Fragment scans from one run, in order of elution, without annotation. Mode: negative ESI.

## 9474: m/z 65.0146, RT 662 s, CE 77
strong (>30%): 65.0146

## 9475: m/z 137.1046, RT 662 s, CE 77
strong (>30%): 137.1046
medium (5-30%): 99.9258 94.9814 95.0257 48.0437 90.0563

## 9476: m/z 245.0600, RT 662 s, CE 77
strong (>30%): 160.0826 129.1037 61.9884
medium (5-30%): 69.9532 99.8820

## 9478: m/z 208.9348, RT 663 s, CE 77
strong (>30%): 99.3796 46.8285 60.4269 47.0541 52.0300 46.9523

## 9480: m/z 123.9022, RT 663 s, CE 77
strong (>30%): 123.9023
medium (5-30%): 94.0300 83.2489 63.0342

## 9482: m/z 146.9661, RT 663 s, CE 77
strong (>30%): 61.9885
weak (<5%): 45.9935 146.9662

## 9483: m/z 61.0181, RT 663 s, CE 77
strong (>30%): 61.0182

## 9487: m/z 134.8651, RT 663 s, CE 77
strong (>30%): 134.8658 99.9258
weak (<5%): 56.5467 85.3265 91.5121

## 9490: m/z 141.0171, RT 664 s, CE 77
strong (>30%): 59.0139

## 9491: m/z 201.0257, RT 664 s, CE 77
strong (>30%): 59.0139
medium (5-30%): 201.0256 157.0361
weak (<5%): 54.0734 48.9740

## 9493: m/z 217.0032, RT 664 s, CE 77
strong (>30%): 59.0139 174.9926
medium (5-30%): 217.0031
weak (<5%): 115.0624

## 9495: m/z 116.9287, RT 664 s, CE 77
strong (>30%): 116.9288 99.9259
weak (<5%): 59.0138 72.0854

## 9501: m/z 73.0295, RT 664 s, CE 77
strong (>30%): 73.0296
medium (5-30%): 72.2227

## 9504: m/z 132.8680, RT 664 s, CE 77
strong (>30%): 132.8681
medium (5-30%): 115.0038
weak (<5%): 108.5062 75.7286 63.8139 41.7694

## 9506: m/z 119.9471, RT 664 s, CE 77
strong (>30%): 61.9885
medium (5-30%): 72.6573 48.5025 74.7706 69.6332 45.2442

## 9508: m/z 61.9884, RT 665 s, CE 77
strong (>30%): 61.9884
medium (5-30%): 45.9935

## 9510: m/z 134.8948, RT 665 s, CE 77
strong (>30%): 134.8949
medium (5-30%): 99.9261
weak (<5%): 80.9751 115.8755

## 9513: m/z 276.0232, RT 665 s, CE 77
strong (>30%): 168.9937 171.0094 229.0147 185.0251 197.0003
medium (5-30%): 98.0628 227.0003 237.1122

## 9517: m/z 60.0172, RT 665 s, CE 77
strong (>30%): 60.0173

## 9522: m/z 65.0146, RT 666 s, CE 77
strong (>30%): 65.0146

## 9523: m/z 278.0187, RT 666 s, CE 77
strong (>30%): 170.9884 173.0042 194.8308 99.0346

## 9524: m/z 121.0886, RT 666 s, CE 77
strong (>30%): 121.0884
medium (5-30%): 46.6119 95.4016 56.0343 90.5975 44.1134 67.4557 58.7242 44.0906 46.4556

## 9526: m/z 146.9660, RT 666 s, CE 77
strong (>30%): 61.9884
weak (<5%): 45.9935 146.9658

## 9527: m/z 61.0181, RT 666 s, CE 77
strong (>30%): 61.0181
weak (<5%): 46.0312

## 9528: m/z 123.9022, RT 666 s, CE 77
strong (>30%): 123.9022
medium (5-30%): 42.2818 70.5183 43.2290 98.8454 93.9851

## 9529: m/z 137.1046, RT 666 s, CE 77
strong (>30%): 137.1049
medium (5-30%): 99.9260 102.8610

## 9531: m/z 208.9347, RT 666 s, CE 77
strong (>30%): 54.6032 57.5192 108.2520 60.5211 58.4015

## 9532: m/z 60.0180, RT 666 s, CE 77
strong (>30%): 60.0173

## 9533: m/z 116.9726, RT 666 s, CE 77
strong (>30%): 99.9258
medium (5-30%): 77.5861 44.4351 58.5089 43.1102 67.1415 93.3888 93.5165 40.1110 42.6853

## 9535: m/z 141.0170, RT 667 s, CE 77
strong (>30%): 59.0139

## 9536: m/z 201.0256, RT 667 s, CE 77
strong (>30%): 59.0139
medium (5-30%): 157.0360
weak (<5%): 201.0258 99.1161 85.0443

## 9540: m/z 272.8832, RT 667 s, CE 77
strong (>30%): 116.9289 99.9261
medium (5-30%): 97.2534 147.7981 97.8492 140.5396

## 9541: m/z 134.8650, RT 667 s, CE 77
strong (>30%): 134.8658 99.9260
medium (5-30%): 93.7081

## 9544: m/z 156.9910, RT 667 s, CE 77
strong (>30%): 59.0139
medium (5-30%): 141.2593
weak (<5%): 70.8985 55.8970 64.5823 112.3960 63.3004

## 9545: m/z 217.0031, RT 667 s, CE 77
strong (>30%): 59.0139
medium (5-30%): 174.9925 217.0029
weak (<5%): 68.9192

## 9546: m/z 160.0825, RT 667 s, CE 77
strong (>30%): 160.0825 98.0627
medium (5-30%): 143.0559 115.0896 85.0599 117.9293 95.0369 84.0517 47.0484 41.9049

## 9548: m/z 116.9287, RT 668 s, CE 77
strong (>30%): 116.9287 99.9260
weak (<5%): 73.0296 63.9695

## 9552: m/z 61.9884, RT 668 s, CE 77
strong (>30%): 61.9885
medium (5-30%): 45.9935

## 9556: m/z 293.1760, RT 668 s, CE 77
strong (>30%): 221.1549 220.1474 236.1043
medium (5-30%): 100.6632

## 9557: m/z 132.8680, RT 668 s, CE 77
strong (>30%): 132.8683
medium (5-30%): 129.8244
weak (<5%): 46.9817

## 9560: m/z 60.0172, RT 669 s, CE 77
strong (>30%): 60.0173

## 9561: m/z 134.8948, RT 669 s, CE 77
strong (>30%): 134.8948
medium (5-30%): 99.9258
weak (<5%): 132.0202

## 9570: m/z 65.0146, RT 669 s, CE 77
strong (>30%): 65.0147

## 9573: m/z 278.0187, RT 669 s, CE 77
strong (>30%): 173.0048 170.9893 81.6035 129.3184 102.1661

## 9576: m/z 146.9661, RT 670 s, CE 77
strong (>30%): 61.9884
weak (<5%): 45.9935

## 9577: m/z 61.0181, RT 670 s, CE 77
strong (>30%): 61.0181

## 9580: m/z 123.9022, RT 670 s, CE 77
strong (>30%): 123.9023
medium (5-30%): 56.4530 78.1493 40.8821 58.1075 65.8036 118.9837

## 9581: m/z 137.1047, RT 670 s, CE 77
strong (>30%): 137.1049 99.9262
medium (5-30%): 60.9926 93.9422 57.9442

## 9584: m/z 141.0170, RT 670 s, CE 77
strong (>30%): 59.0139

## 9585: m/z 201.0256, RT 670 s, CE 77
strong (>30%): 59.0139
medium (5-30%): 157.0359 201.0264
weak (<5%): 147.9805

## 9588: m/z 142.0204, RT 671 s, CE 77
strong (>30%): 60.0172 59.0139
medium (5-30%): 131.5031

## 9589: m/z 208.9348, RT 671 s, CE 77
strong (>30%): 94.8753 95.5275 183.7010 134.8481 71.6067

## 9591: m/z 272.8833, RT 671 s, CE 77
strong (>30%): 116.9285 99.9260
medium (5-30%): 163.6247 168.9463 63.1309 118.4199 72.2090

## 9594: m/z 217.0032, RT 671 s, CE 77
strong (>30%): 59.0139 174.9930
medium (5-30%): 217.0031
weak (<5%): 200.5505 88.5164

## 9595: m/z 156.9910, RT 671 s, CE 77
strong (>30%): 59.0139
medium (5-30%): 53.0167
weak (<5%): 60.0419

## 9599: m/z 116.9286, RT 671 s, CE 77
strong (>30%): 116.9287 99.9259
weak (<5%): 73.0295 94.0263

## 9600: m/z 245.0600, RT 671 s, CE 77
strong (>30%): 160.0826 61.9885
medium (5-30%): 203.0316 54.0081

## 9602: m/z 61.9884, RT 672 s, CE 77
strong (>30%): 61.9884
medium (5-30%): 45.9935

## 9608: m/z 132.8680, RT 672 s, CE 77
strong (>30%): 132.8682
medium (5-30%): 115.0044 71.0141 78.1008

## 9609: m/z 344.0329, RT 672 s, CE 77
strong (>30%): 165.9921 128.0360 183.0169 310.0462

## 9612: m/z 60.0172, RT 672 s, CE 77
strong (>30%): 60.0173

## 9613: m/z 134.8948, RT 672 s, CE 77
strong (>30%): 134.8949
medium (5-30%): 99.9259
weak (<5%): 127.9357 50.0543

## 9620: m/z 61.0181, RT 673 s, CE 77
strong (>30%): 61.0181

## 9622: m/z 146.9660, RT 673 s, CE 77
strong (>30%): 61.9884
weak (<5%): 45.9935 78.0826 46.0688

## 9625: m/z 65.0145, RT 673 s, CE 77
strong (>30%): 65.0146
medium (5-30%): 41.3641

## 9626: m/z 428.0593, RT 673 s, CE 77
strong (>30%): 78.9590 134.0475
medium (5-30%): 346.0567 96.9701 140.8437

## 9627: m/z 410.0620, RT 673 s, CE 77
strong (>30%): 207.5916 63.2515 56.8423 111.2645 196.6580

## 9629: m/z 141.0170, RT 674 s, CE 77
strong (>30%): 59.0139

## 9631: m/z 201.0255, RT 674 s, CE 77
strong (>30%): 59.0139
medium (5-30%): 157.0359 201.0254
weak (<5%): 105.0257 181.7975 101.0177 182.8067 123.8910

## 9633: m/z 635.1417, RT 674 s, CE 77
strong (>30%): 328.0586
medium (5-30%): 238.0820 294.0707 181.0605 207.0398 167.0439 150.0179 128.0355 250.0822 474.3032

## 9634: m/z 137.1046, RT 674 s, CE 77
strong (>30%): 137.1046 99.9258
medium (5-30%): 76.9702 110.8826

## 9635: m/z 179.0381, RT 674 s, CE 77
strong (>30%): 109.0404 42.0034 92.5711 53.3084 42.4025 43.8073 55.0598 86.7371 95.4676 127.6004

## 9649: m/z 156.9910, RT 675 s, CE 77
strong (>30%): 59.0139
medium (5-30%): 98.5581 88.2934 121.4972 90.8101 90.1794 104.0599 124.3575

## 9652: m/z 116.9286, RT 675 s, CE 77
strong (>30%): 116.9287 99.9260
weak (<5%): 73.0294

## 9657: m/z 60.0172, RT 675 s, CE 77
strong (>30%): 60.0173

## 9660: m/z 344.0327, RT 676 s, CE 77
strong (>30%): 128.0356 197.0353 344.0324 183.0195 223.0136 237.0281 254.0561 266.0533 165.9922 310.0453

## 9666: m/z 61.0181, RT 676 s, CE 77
strong (>30%): 61.0181

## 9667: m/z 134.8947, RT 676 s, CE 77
strong (>30%): 134.8949
medium (5-30%): 99.9259

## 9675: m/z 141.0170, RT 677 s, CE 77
strong (>30%): 59.0139

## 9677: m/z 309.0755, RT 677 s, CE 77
strong (>30%): 144.0497 74.0250 143.0468 177.1323 99.0561 96.9115 80.9658

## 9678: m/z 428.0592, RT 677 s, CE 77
strong (>30%): 78.9591 134.0474
medium (5-30%): 96.9697 346.0551

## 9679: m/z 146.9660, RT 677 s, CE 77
strong (>30%): 61.9885
medium (5-30%): 81.1713
weak (<5%): 114.9238 101.5725 114.5873 132.7611

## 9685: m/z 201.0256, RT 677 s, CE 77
strong (>30%): 59.0139
medium (5-30%): 201.0254 157.0360 60.0189

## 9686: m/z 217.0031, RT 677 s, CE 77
strong (>30%): 59.0139
medium (5-30%): 174.9926 217.0035 105.0567
weak (<5%): 155.0576

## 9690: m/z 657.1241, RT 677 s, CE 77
strong (>30%): 143.0464 306.0772 128.0355 328.0569 592.3349 608.8476 272.0903 353.9354 187.0472 495.2862

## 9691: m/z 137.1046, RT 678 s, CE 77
strong (>30%): 137.1048 99.9260
medium (5-30%): 53.0631

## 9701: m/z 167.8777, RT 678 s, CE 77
strong (>30%): 167.8781
medium (5-30%): 57.4732 123.9094 40.7378

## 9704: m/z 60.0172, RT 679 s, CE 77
strong (>30%): 60.0173
weak (<5%): 59.0139

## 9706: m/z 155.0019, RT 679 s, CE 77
strong (>30%): 59.7436

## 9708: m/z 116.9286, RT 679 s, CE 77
strong (>30%): 116.9286 99.9259
medium (5-30%): 73.0294
weak (<5%): 49.9752

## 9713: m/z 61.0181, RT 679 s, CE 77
strong (>30%): 61.0181

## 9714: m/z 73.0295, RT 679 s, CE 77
strong (>30%): 73.0296

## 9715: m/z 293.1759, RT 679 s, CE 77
strong (>30%): 221.1547 236.1050 220.1479
medium (5-30%): 192.1143 71.0138 191.9400

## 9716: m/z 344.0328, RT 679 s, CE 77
strong (>30%): 128.0356 197.0338 183.0176 165.9906 237.0289 223.0112 78.9668 97.0134

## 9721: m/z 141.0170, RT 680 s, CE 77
strong (>30%): 59.0139

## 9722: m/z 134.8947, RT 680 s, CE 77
strong (>30%): 134.8949
medium (5-30%): 99.9259
weak (<5%): 95.9507

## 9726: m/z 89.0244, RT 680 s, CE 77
strong (>30%): 89.0246 43.0190

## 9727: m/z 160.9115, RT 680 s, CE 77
strong (>30%): 160.9116
medium (5-30%): 50.8425 98.2565 105.8093 45.4021

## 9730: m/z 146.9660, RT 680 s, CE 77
strong (>30%): 61.9885
weak (<5%): 45.9936 146.9664 52.4477 70.3165 88.4405

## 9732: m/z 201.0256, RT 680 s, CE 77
strong (>30%): 59.0139
medium (5-30%): 157.0360
weak (<5%): 140.7020 84.3248 90.9429

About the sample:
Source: Escherichia coli
Acquired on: Thermo Orbitrap Exploris 240
Sample: treatment: untreated growth control; material: bacterial cell pellet; strain: clinical isolate; time: 2 h; timepoint: 2h; sample source: E coli bacteria medium supernatant
Project: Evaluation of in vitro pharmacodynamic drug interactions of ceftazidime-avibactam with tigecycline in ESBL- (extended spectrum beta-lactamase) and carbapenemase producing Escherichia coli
